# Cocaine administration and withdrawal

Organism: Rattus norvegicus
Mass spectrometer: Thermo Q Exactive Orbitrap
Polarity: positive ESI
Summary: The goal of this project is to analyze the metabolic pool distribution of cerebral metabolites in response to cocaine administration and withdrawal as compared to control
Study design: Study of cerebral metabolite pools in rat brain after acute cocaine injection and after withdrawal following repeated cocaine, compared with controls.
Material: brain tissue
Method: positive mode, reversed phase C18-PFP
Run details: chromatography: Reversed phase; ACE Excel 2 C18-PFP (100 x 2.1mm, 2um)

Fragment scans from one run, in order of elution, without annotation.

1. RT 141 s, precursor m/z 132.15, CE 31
86.22 100

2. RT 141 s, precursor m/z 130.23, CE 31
74.12 100
130.17 41
57.11 15
75.19 4

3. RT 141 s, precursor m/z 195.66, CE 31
163.99 100
153.08 30
178.09 13
163.08 12
154.13 11
177.08 11
152.14 10
167.09 5
133.12 5
151.13 4

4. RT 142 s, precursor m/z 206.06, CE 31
189.03 100
188.27 21
187.21 8
173.97 5
170.10 2

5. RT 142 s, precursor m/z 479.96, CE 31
376.46 100
470.78 97
426.75 78
471.53 67
419.65 47
305.84 47
425.92 41
369.80 38
396.58 33
363.78 32

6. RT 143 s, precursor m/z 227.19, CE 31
209.18 100
100.15 6
210.18 3
117.20 2

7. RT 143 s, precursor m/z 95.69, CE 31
67.17 100
68.10 69
80.32 60
79.21 33
69.26 28
81.30 26

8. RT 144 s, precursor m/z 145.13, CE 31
85.11 100
127.08 71
88.13 9
86.09 7
99.09 7
103.08 5
126.08 4
98.23 3
100.98 2

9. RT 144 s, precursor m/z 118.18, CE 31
72.10 100
100.06 3

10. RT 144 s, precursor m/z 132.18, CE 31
86.16 100

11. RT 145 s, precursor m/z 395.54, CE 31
350.16 100
225.25 92
386.43 35
351.19 25
156.15 19
153.13 16
315.16 15
377.18 14
376.13 14
362.15 13

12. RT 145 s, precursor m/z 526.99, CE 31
514.92 100
475.23 7
508.39 6
483.79 5
490.23 5
441.11 3
377.17 3
481.25 3
423.29 3
156.17 3

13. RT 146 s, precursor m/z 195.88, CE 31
163.98 100
178.10 6
177.03 4
154.16 3
181.68 2
179.05 2
89.19 2
151.02 2

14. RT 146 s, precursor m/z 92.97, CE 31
75.14 100
77.14 32
57.29 14
61.26 5

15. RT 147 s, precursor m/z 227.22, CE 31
209.16 100
100.15 6
210.29 2

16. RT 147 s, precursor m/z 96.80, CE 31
79.16 100
69.09 94
55.17 37
67.25 18
97.01 10
67.97 4

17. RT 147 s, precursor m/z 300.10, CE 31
283.17 100

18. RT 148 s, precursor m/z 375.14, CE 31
358.01 100
340.19 45
357.18 14

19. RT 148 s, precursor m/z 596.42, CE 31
460.60 100
501.94 81
487.98 40
525.93 16
452.43 15
493.15 10
502.98 9
488.96 6
403.68 5
526.55 5

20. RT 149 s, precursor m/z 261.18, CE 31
132.12 100
86.12 27
244.19 25
243.10 5
198.10 4

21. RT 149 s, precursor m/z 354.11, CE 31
308.09 100
337.06 47
178.06 12
309.13 8
336.07 8
297.07 6
291.10 5
319.06 5
278.93 5
338.06 5

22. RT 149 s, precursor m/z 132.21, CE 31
86.21 100

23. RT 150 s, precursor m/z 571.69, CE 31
460.60 100
452.39 76
438.41 43
526.07 19
443.48 14
402.83 12
453.39 9
439.35 4
354.13 4
429.62 3

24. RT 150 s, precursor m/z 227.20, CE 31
209.18 100
100.13 4

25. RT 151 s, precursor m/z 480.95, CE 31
438.20 100
432.22 66
455.86 65
469.19 50
379.16 21
266.11 18
422.78 14
418.78 12
440.28 11
248.15 10

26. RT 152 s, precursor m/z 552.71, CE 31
276.13 100
543.89 65
483.85 40
259.09 35
277.19 13
242.17 12
165.14 11
511.60 10
260.10 6
515.94 6

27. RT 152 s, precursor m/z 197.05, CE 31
179.07 100
169.16 11
178.26 9
151.13 7
163.97 7
70.19 3
124.06 2
180.12 2
165.04 2

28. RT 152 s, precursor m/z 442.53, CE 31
276.12 100
259.15 39
427.31 26
156.20 20
165.12 18
277.24 15
409.76 9
433.93 6
412.97 4
412.28 4

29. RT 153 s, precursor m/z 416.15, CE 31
398.99 100
343.12 5

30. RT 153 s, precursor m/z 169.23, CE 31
151.09 100
152.13 7

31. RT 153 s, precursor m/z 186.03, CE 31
110.13 100
169.09 75
167.09 69
168.11 35
170.06 26
157.00 22
126.19 18
139.18 16
140.22 12
111.26 12

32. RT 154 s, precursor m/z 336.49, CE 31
295.15 100
303.18 39
319.26 23
309.21 19
278.19 19
290.26 16
291.02 14
292.18 13
293.19 13
318.17 13

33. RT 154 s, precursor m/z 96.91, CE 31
55.02 100
69.17 52
69.95 23
67.19 21

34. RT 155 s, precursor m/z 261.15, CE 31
132.09 100
244.20 26
86.14 22
243.24 7
198.20 5

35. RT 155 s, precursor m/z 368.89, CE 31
185.02 100
341.13 27
297.09 21
324.13 21
338.10 15
350.42 13
340.05 11
352.34 10
110.07 8
338.98 8

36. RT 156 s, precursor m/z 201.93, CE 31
159.13 100
184.13 35
185.17 23
142.17 20
183.08 20
156.16 18
143.18 13
160.14 12
129.15 12
174.11 9

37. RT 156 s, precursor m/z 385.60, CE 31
367.19 100
368.20 88
341.25 78
342.25 71
339.29 67
357.19 53
385.23 50
257.05 47
369.18 41
340.34 40

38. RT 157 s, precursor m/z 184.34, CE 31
110.08 100
167.13 28
109.02 8
166.23 3

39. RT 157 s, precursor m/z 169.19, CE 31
151.25 100
150.20 15

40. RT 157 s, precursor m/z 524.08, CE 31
492.89 100
469.20 81
511.95 59
498.86 37
418.97 33
475.25 30
490.18 26
506.09 24
480.88 23
460.00 21

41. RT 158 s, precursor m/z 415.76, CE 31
356.05 100
398.09 41
397.07 39
354.94 15
399.12 12
338.19 9
326.95 8
342.12 7
329.03 5
386.17 4

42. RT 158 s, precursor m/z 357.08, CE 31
340.10 100

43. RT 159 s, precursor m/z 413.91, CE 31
355.02 100
396.15 48
397.21 41
367.18 14
328.09 14
156.11 10
340.11 9
383.46 9
385.12 7
369.09 7

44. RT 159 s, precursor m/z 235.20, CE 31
86.12 100
87.09 4

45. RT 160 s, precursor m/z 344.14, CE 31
327.15 100

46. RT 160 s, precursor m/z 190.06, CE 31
172.02 100
190.06 26
173.00 8
144.09 7

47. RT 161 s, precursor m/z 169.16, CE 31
151.11 100
150.20 27
152.11 3

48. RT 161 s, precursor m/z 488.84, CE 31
276.09 100
480.00 34
259.14 33
165.07 16
277.16 13
242.08 9
440.94 8
260.11 5
454.50 5
447.31 5

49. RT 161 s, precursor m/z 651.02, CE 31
559.34 100
276.07 29
639.12 13
553.71 9
639.78 9
259.12 8
553.08 7
605.28 6
633.40 4
277.20 4

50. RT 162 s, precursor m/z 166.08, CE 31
120.14 100
149.04 77
138.10 73
132.96 32
148.22 18
123.08 14
134.00 13
137.12 12
147.02 10
119.21 10

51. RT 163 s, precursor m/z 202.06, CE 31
156.04 100
155.08 26
185.00 9
157.13 5
154.03 5
184.03 3

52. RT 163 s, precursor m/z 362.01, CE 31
344.14 100

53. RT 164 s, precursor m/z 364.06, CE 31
346.09 100
345.10 52

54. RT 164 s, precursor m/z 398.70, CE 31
352.36 100
380.04 54
245.98 48
308.24 48
244.01 39
381.23 36
153.12 31
321.98 26
384.77 25
307.37 24

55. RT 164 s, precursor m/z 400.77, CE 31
200.04 100
202.12 61
201.08 38
286.03 15
154.11 12
268.17 12
196.12 8
382.19 5
383.23 4
331.30 4

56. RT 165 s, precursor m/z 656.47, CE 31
644.84 100
595.44 20
623.23 9
647.53 8
643.29 7
636.65 5
245.14 5
627.51 4
591.12 4
563.21 4

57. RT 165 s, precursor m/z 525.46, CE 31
483.90 100
511.53 86
514.83 29
245.12 23
515.77 17
476.59 16
217.17 13
427.22 7
500.19 6
181.15 5

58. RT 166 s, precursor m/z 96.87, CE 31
79.14 100
69.02 81
55.14 51
67.15 8
97.05 7

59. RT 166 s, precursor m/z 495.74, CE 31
276.12 100
259.03 45
486.83 39
165.15 18
277.22 17
242.16 12
482.19 8
449.33 8
260.24 7
487.69 7

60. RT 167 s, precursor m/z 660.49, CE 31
568.74 100
276.09 28
648.70 22
562.62 15
259.04 7
645.72 5
614.97 5
550.04 5
605.41 5
277.06 3
